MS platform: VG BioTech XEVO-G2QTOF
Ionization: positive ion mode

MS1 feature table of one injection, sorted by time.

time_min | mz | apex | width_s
10.72 | 109.522 | 1.7e2 | 1
10.72 | 267.263 | 1.7e2 | 3
10.72 | 182.967 | 1.1e2 | 1
10.72 | 351.279 | 1.4e2 | 5
10.72 | 102.125 | 1.2e2 | 3
10.73 | 85.076 | 1.9e2 | 2
10.73 | 184.132 | 1.1e2 | 2
10.73 | 140.993 | 2.4e2 | 4
10.74 | 284.908 | 3.3e2 | 4
10.74 | 141.986 | 2.4e2 | 3
10.74 | 186.982 | 3.3e2 | 4
10.74 | 171.143 | 1.3e2 | 5
10.75 | 140.998 | 1.8e2 | 1
10.75 | 200.129 | 1.7e2 | 5
10.75 | 142.989 | 1.4e2 | 4
10.75 | 224.162 | 1.2e2 | 2
10.75 | 351.290 | 2.9e2 | 6
10.75 | 132.530 | 1.3e2 | 5
10.75 | 143.122 | 1.3e2 | 1
10.75 | 131.532 | 3.2e2 | 5
10.75 | 156.989 | 2.3e2 | 2
10.75 | 128.104 | 1.4e2 | 1
10.75 | 182.964 | 1.3e2 | 3
10.76 | 148.059 | 1.7e2 | 3
10.76 | 195.994 | 1.3e2 | 3
10.77 | 188.954 | 1.9e2 | 3
10.79 | 163.039 | 2.3e2 | 3
10.79 | 286.903 | 1.6e2 | 3
10.79 | 354.413 | 1.3e2 | 4
10.80 | 284.269 | 2.1e2 | 1
10.80 | 102.129 | 1.4e2 | 1
10.81 | 149.929 | 1.7e2 | 2
10.81 | 171.148 | 1.5e2 | 2
10.81 | 449.108 | 2.2e2 | 2
10.82 | 128.104 | 1.6e2 | 2
10.82 | 353.087 | 1.1e2 | 2
10.84 | 163.041 | 1.6e2 | 2
10.84 | 378.332 | 1.1e2 | 3
10.84 | 351.289 | 2.8e2 | 3
10.84 | 336.327 | 1.1e2 | 4
10.84 | 264.235 | 1.1e2 | 2
10.85 | 255.227 | 3.2e2 | 2
10.85 | 354.401 | 1.2e2 | 4
10.85 | 113.018 | 1.2e2 | 4
10.85 | 449.113 | 2.5e2 | 2
10.85 | 227.200 | 2.5e2 | 13
10.85 | 299.255 | 1.7e2 | 3
10.85 | 200.134 | 1.5e2 | 3
10.86 | 438.375 | 1.8e2 | 2
10.86 | 139.990 | 1.7e2 | 2
10.86 | 271.230 | 1.6e2 | 2
10.86 | 349.181 | 1.1e2 | 7
10.87 | 547.364 | 2.6e2 | 4
10.87 | 182.960 | 2.6e2 | 3
10.87 | 301.216 | 1.5e2 | 4
10.87 | 123.120 | 1.2e2 | 4
10.87 | 173.130 | 1.1e2 | 3
10.88 | 109.101 | 2.9e2 | 3
10.88 | 635.420 | 2.4e2 | 3
10.88 | 445.129 | 2.3e2 | 3
10.88 | 269.245 | 2.0e2 | 5
10.88 | 200.124 | 1.9e2 | 3
10.88 | 466.408 | 1.8e2 | 4
10.89 | 526.444 | 3.4e2 | 3
10.89 | 503.330 | 3.1e2 | 3
10.89 | 465.376 | 2.6e2 | 7
10.89 | 570.458 | 2.4e2 | 3
10.89 | 143.122 | 2.0e2 | 3
10.89 | 151.095 | 1.4e2 | 4
10.89 | 731.366 | 1.4e2 | 3
10.89 | 237.222 | 1.1e2 | 3
10.89 | 225.184 | 1.1e2 | 4
10.89 | 411.227 | 1.1e2 | 3
10.89 | 503.341 | 3.3e2 | 9
10.89 | 85.080 | 2.1e2 | 4
10.89 | 422.366 | 2.1e2 | 6
10.89 | 153.122 | 1.9e2 | 6
10.89 | 501.079 | 1.4e2 | 2
10.89 | 298.244 | 1.2e2 | 8
10.89 | 927.244 | 1.2e2 | 3
10.89 | 136.062 | 1.2e2 | 3
10.90 | 265.251 | 3.4e2 | 7
10.90 | 333.304 | 2.6e2 | 9
10.90 | 482.397 | 2.6e2 | 3
10.90 | 373.257 | 2.3e2 | 6
10.90 | 282.279 | 1.9e2 | 7
10.90 | 235.137 | 1.9e2 | 6
10.90 | 97.100 | 1.8e2 | 2
10.90 | 245.227 | 1.7e2 | 4
10.90 | 179.179 | 1.7e2 | 3
10.90 | 679.438 | 1.4e2 | 9
10.90 | 149.132 | 1.2e2 | 5
10.90 | 335.194 | 1.1e2 | 2
10.91 | 371.266 | 2.5e2 | 6
10.91 | 658.517 | 1.4e2 | 4
10.91 | 285.278 | 1.2e2 | 8
10.91 | 460.304 | 1.2e2 | 6
10.92 | 352.317 | 3.1e2 | 5
10.92 | 352.329 | 3.0e2 | 5
10.92 | 438.373 | 2.7e2 | 7
10.92 | 235.203 | 2.5e2 | 4
10.92 | 187.129 | 1.6e2 | 6
10.92 | 679.451 | 1.6e2 | 10
10.92 | 110.521 | 1.5e2 | 10
10.92 | 199.169 | 1.4e2 | 5
10.92 | 311.296 | 1.2e2 | 6
10.92 | 422.342 | 1.2e2 | 5
10.95 | 255.235 | 3.7e2 | 7
10.95 | 547.356 | 3.4e2 | 6
10.95 | 124.088 | 2.7e2 | 4
10.95 | 136.021 | 2.6e2 | 13
10.95 | 411.212 | 2.3e2 | 6
10.95 | 279.159 | 1.8e2 | 14
10.95 | 383.254 | 1.8e2 | 5
10.95 | 354.411 | 1.7e2 | 4
10.95 | 165.160 | 1.4e2 | 9
10.95 | 213.184 | 1.3e2 | 12
10.95 | 527.438 | 1.1e2 | 6
10.95 | 123.116 | 1.0e2 | 10
10.96 | 635.409 | 3.3e2 | 4
10.96 | 371.252 | 2.5e2 | 8
10.96 | 615.407 | 2.0e2 | 2
10.96 | 449.106 | 1.8e2 | 7
10.96 | 617.417 | 1.6e2 | 4
10.96 | 767.491 | 1.3e2 | 5
10.96 | 365.172 | 1.2e2 | 7
10.96 | 621.267 | 1.1e2 | 6
10.97 | 182.986 | 2.4e2 | 5
10.97 | 236.146 | 1.9e2 | 6
10.97 | 702.537 | 1.9e2 | 7
10.97 | 526.418 | 1.8e2 | 6
10.97 | 284.917 | 1.4e2 | 8
10.97 | 223.992 | 1.1e2 | 8
10.97 | 275.199 | 1.1e2 | 8
10.98 | 282.254 | 2.9e2 | 6
10.98 | 394.350 | 2.1e2 | 7
10.98 | 95.086 | 1.8e2 | 8
10.98 | 293.212 | 1.4e2 | 7
10.98 | 378.357 | 1.4e2 | 5
10.98 | 158.119 | 1.3e2 | 6
10.98 | 179.065 | 1.1e2 | 10
10.98 | 142.102 | 1.1e2 | 6
10.98 | 151.147 | 1.1e2 | 6
10.99 | 151.096 | 2.7e2 | 6
10.99 | 282.249 | 2.2e2 | 11
10.99 | 595.286 | 1.7e2 | 4
10.99 | 228.197 | 1.4e2 | 11
10.99 | 285.264 | 1.4e2 | 7
10.99 | 199.203 | 1.2e2 | 8
11.00 | 570.450 | 1.5e2 | 3
11.00 | 237.219 | 1.3e2 | 9
11.00 | 309.227 | 1.2e2 | 6
11.00 | 715.210 | 1.2e2 | 8
11.00 | 711.371 | 1.2e2 | 3
11.01 | 102.071 | 1.8e2 | 13
11.01 | 114.091 | 1.7e2 | 14
11.01 | 419.319 | 1.2e2 | 7
11.01 | 88.075 | 1.1e2 | 11
11.01 | 123.084 | 1.1e2 | 4
11.02 | 279.237 | 2.2e2 | 15
11.02 | 614.480 | 1.7e2 | 12
11.02 | 89.506 | 1.7e2 | 11
11.02 | 251.182 | 1.5e2 | 7
11.02 | 607.284 | 1.4e2 | 7
11.02 | 199.182 | 1.4e2 | 7
11.02 | 443.218 | 1.2e2 | 7
11.02 | 723.477 | 1.2e2 | 4
11.03 | 295.230 | 2.7e2 | 15
11.03 | 570.463 | 2.0e2 | 5
11.03 | 315.193 | 1.7e2 | 7
11.03 | 169.086 | 1.2e2 | 12
11.05 | 254.153 | 2.4e2 | 10
11.05 | 609.302 | 1.7e2 | 7
11.05 | 235.134 | 1.6e2 | 9
11.05 | 185.115 | 1.5e2 | 16
11.05 | 399.197 | 1.4e2 | 6
11.05 | 255.157 | 1.2e2 | 6
11.08 | 268.083 | 2.7e2 | 17
11.08 | 187.129 | 2.1e2 | 7
11.08 | 525.228 | 1.5e2 | 10
11.09 | 187.124 | 3.1e2 | 14
11.09 | 591.389 | 3.0e2 | 5
11.09 | 142.097 | 2.6e2 | 31
11.09 | 170.098 | 2.4e2 | 12
11.09 | 225.169 | 2.4e2 | 10
11.09 | 611.323 | 1.8e2 | 6
11.09 | 186.982 | 1.4e2 | 7
11.09 | 241.175 | 1.1e2 | 8
11.11 | 256.268 | 3.6e2 | 9
11.11 | 611.302 | 1.6e2 | 8
11.12 | 293.212 | 1.6e2 | 5
11.12 | 391.291 | 1.4e2 | 7
11.13 | 170.094 | 2.0e2 | 6
11.13 | 102.090 | 1.7e2 | 8
11.13 | 70.065 | 1.4e2 | 10
11.13 | 153.144 | 1.4e2 | 6
11.13 | 199.178 | 1.3e2 | 12
11.14 | 289.143 | 2.1e2 | 11
11.14 | 129.108 | 1.2e2 | 8
11.15 | 149.019 | 2.7e2 | 5
11.15 | 225.161 | 1.6e2 | 12
11.15 | 293.202 | 1.2e2 | 11
11.15 | 185.133 | 1.1e2 | 10
11.16 | 202.181 | 3.5e2 | 6
11.16 | 254.159 | 3.5e2 | 6
11.16 | 391.279 | 1.9e2 | 6
11.16 | 195.123 | 1.5e2 | 11
11.16 | 103.953 | 1.5e2 | 8
11.16 | 182.986 | 1.3e2 | 10
11.16 | 377.326 | 1.1e2 | 7
11.18 | 100.076 | 2.8e2 | 9
11.18 | 272.279 | 2.5e2 | 5
11.18 | 337.208 | 1.5e2 | 14
11.21 | 140.106 | 2.1e2 | 5
11.21 | 343.224 | 1.3e2 | 5
11.21 | 279.086 | 1.1e2 | 9
11.22 | 594.283 | 2.6e2 | 8
11.22 | 200.164 | 2.5e2 | 7
11.23 | 354.413 | 2.7e2 | 5
11.23 | 295.221 | 2.2e2 | 7
11.23 | 184.982 | 1.6e2 | 7
11.23 | 359.230 | 1.2e2 | 8
11.24 | 245.108 | 2.6e2 | 4
11.24 | 349.175 | 2.4e2 | 4
11.24 | 561.378 | 1.3e2 | 8
11.24 | 391.343 | 1.2e2 | 3
11.25 | 102.091 | 1.3e2 | 13
11.25 | 383.188 | 1.3e2 | 8
11.27 | 236.957 | 1.6e2 | 10
11.27 | 112.015 | 1.4e2 | 8
11.27 | 139.988 | 1.4e2 | 11
11.27 | 158.153 | 1.3e2 | 9
11.27 | 334.311 | 1.1e2 | 4
11.28 | 297.236 | 2.0e2 | 6
11.28 | 182.191 | 1.4e2 | 10
11.29 | 279.232 | 2.0e2 | 11
11.29 | 385.347 | 1.8e2 | 6
11.29 | 103.956 | 1.2e2 | 7
11.30 | 207.162 | 2.2e2 | 9
11.30 | 142.103 | 1.8e2 | 7
11.30 | 281.252 | 1.7e2 | 6
11.30 | 365.175 | 1.5e2 | 7
11.31 | 184.986 | 2.6e2 | 14
11.31 | 169.085 | 1.5e2 | 8
11.31 | 507.219 | 1.4e2 | 5
11.34 | 413.179 | 1.6e2 | 11
11.34 | 425.158 | 1.6e2 | 6
11.34 | 235.134 | 1.4e2 | 5
11.34 | 369.205 | 1.1e2 | 6
11.35 | 207.157 | 2.6e2 | 9
11.35 | 367.193 | 2.3e2 | 6
11.35 | 170.096 | 2.1e2 | 7
11.35 | 142.093 | 1.5e2 | 7
11.35 | 347.175 | 1.3e2 | 6
11.36 | 279.095 | 2.0e2 | 15
11.37 | 335.194 | 3.0e2 | 9
11.37 | 565.140 | 2.0e2 | 7
11.37 | 236.963 | 1.9e2 | 12
11.37 | 201.130 | 1.8e2 | 3
11.37 | 610.190 | 1.6e2 | 6
11.37 | 363.157 | 1.4e2 | 5
11.37 | 353.204 | 1.4e2 | 25
11.37 | 186.979 | 1.2e2 | 9
11.38 | 254.154 | 3.6e2 | 10
11.38 | 236.146 | 2.1e2 | 4
11.38 | 112.018 | 1.7e2 | 6
11.38 | 185.136 | 1.7e2 | 4
11.38 | 231.102 | 1.4e2 | 10
11.38 | 295.222 | 1.4e2 | 3
11.38 | 158.119 | 1.4e2 | 17
11.38 | 70.065 | 1.3e2 | 7
11.39 | 225.169 | 2.4e2 | 11
11.39 | 234.967 | 1.5e2 | 10
11.40 | 645.234 | 3.4e2 | 4
11.40 | 646.246 | 2.6e2 | 4
11.40 | 234.957 | 1.3e2 | 11
11.41 | 191.960 | 1.7e2 | 12
11.41 | 251.182 | 1.1e2 | 7
11.41 | 610.168 | 1.1e2 | 7
11.42 | 236.143 | 2.8e2 | 9
11.42 | 235.176 | 2.4e2 | 6
11.44 | 525.233 | 2.7e2 | 3
11.44 | 112.015 | 1.5e2 | 6
11.44 | 102.075 | 1.1e2 | 7
11.44 | 631.109 | 1.7e2 | 6
11.44 | 112.087 | 1.6e2 | 10
11.44 | 363.154 | 1.4e2 | 6
11.44 | 347.188 | 1.2e2 | 6
11.44 | 297.243 | 1.2e2 | 10
11.44 | 383.172 | 1.1e2 | 8
11.45 | 254.150 | 3.5e2 | 6
11.45 | 200.163 | 1.9e2 | 5
11.48 | 167.032 | 3.0e2 | 7
11.48 | 284.304 | 2.6e2 | 5
11.50 | 351.190 | 3.4e2 | 10
11.50 | 512.804 | 2.8e2 | 5
11.50 | 479.818 | 2.4e2 | 5
11.50 | 187.126 | 2.0e2 | 12
11.50 | 534.323 | 1.9e2 | 12
11.50 | 365.171 | 1.6e2 | 6
11.50 | 129.066 | 1.1e2 | 4
11.51 | 985.621 | 1.9e2 | 7
11.51 | 365.178 | 1.5e2 | 8
11.51 | 556.335 | 1.5e2 | 5
11.52 | 371.319 | 2.3e2 | 3
11.52 | 235.182 | 2.2e2 | 5
11.52 | 565.147 | 2.0e2 | 6
11.52 | 534.306 | 1.8e2 | 5
11.52 | 985.651 | 1.7e2 | 10
11.52 | 381.175 | 1.4e2 | 6
11.53 | 525.222 | 2.8e2 | 6
11.53 | 233.079 | 2.5e2 | 10
11.53 | 523.857 | 2.1e2 | 11
11.53 | 899.581 | 2.0e2 | 3
11.53 | 191.961 | 1.4e2 | 4
11.53 | 479.837 | 1.2e2 | 5
11.54 | 810.556 | 3.6e2 | 5
11.54 | 100.075 | 2.4e2 | 10
11.54 | 788.618 | 2.2e2 | 7
11.54 | 745.582 | 2.0e2 | 3
11.54 | 468.272 | 1.6e2 | 9
11.54 | 353.211 | 1.5e2 | 9
11.54 | 425.153 | 1.1e2 | 5
11.55 | 656.526 | 2.9e2 | 4
11.55 | 723.474 | 1.7e2 | 9
11.56 | 700.561 | 3.4e2 | 5
11.56 | 207.160 | 1.5e2 | 5
11.56 | 479.826 | 1.3e2 | 9
11.56 | 191.958 | 1.3e2 | 7
11.56 | 744.569 | 1.2e2 | 7
11.57 | 635.444 | 2.3e2 | 6
11.57 | 854.592 | 2.1e2 | 5
11.57 | 189.962 | 1.4e2 | 8
11.58 | 634.444 | 3.4e2 | 6
11.58 | 612.511 | 3.1e2 | 5
11.58 | 236.959 | 2.3e2 | 7
11.58 | 399.188 | 1.9e2 | 9
11.58 | 231.097 | 1.9e2 | 8
11.58 | 899.610 | 1.8e2 | 5
11.58 | 132.139 | 1.5e2 | 10
11.58 | 635.422 | 1.2e2 | 6
11.59 | 524.457 | 3.3e2 | 4
11.59 | 568.485 | 2.8e2 | 4
11.59 | 146.985 | 2.6e2 | 5
11.59 | 785.470 | 1.6e2 | 4
11.59 | 832.606 | 1.5e2 | 7
11.59 | 678.442 | 1.4e2 | 4
11.59 | 282.223 | 1.2e2 | 4
11.61 | 634.420 | 1.8e2 | 4
11.61 | 367.197 | 1.3e2 | 5
11.62 | 568.463 | 2.0e2 | 5
11.62 | 338.342 | 2.0e2 | 8
11.62 | 457.344 | 1.7e2 | 6
11.62 | 941.638 | 1.7e2 | 4
11.62 | 508.453 | 1.3e2 | 4
11.62 | 422.305 | 1.2e2 | 8
11.62 | 198.150 | 1.1e2 | 4
11.63 | 279.091 | 2.1e2 | 3
11.63 | 354.410 | 2.0e2 | 8
11.63 | 112.086 | 1.4e2 | 22
11.63 | 289.152 | 1.4e2 | 4
11.63 | 525.242 | 1.1e2 | 3
11.64 | 235.178 | 3.1e2 | 5
11.64 | 524.451 | 2.8e2 | 3
11.64 | 129.108 | 1.2e2 | 2
11.64 | 189.957 | 1.1e2 | 4
11.64 | 115.086 | 1.1e2 | 6
11.65 | 351.199 | 3.4e2 | 11
11.65 | 171.146 | 3.4e2 | 6
11.65 | 744.582 | 1.6e2 | 2
11.65 | 855.574 | 1.2e2 | 8
11.65 | 503.344 | 1.2e2 | 8
11.65 | 414.299 | 1.1e2 | 3
11.66 | 254.153 | 3.3e2 | 12
11.66 | 236.963 | 1.9e2 | 3
11.66 | 187.124 | 1.7e2 | 11
11.66 | 140.102 | 1.3e2 | 4
11.66 | 240.163 | 2.1e2 | 4
11.66 | 941.601 | 1.3e2 | 4
11.66 | 897.552 | 1.1e2 | 6
11.66 | 429.227 | 1.1e2 | 4
11.67 | 136.023 | 2.2e2 | 9
11.67 | 898.599 | 1.1e2 | 4
11.68 | 367.189 | 3.1e2 | 8
11.68 | 191.962 | 1.6e2 | 9
11.68 | 809.572 | 1.4e2 | 5
11.68 | 281.248 | 1.3e2 | 9
11.68 | 132.139 | 1.2e2 | 8
11.69 | 289.134 | 1.9e2 | 4
11.70 | 383.183 | 2.1e2 | 5
11.70 | 236.146 | 1.7e2 | 5
11.70 | 311.124 | 1.1e2 | 4
11.71 | 677.459 | 2.0e2 | 4
11.71 | 381.169 | 1.6e2 | 11
11.71 | 158.121 | 1.3e2 | 8
11.71 | 200.163 | 1.1e2 | 1
11.71 | 236.141 | 2.3e2 | 6
11.71 | 413.298 | 2.2e2 | 5
11.71 | 129.065 | 2.1e2 | 9
11.71 | 207.157 | 1.9e2 | 5
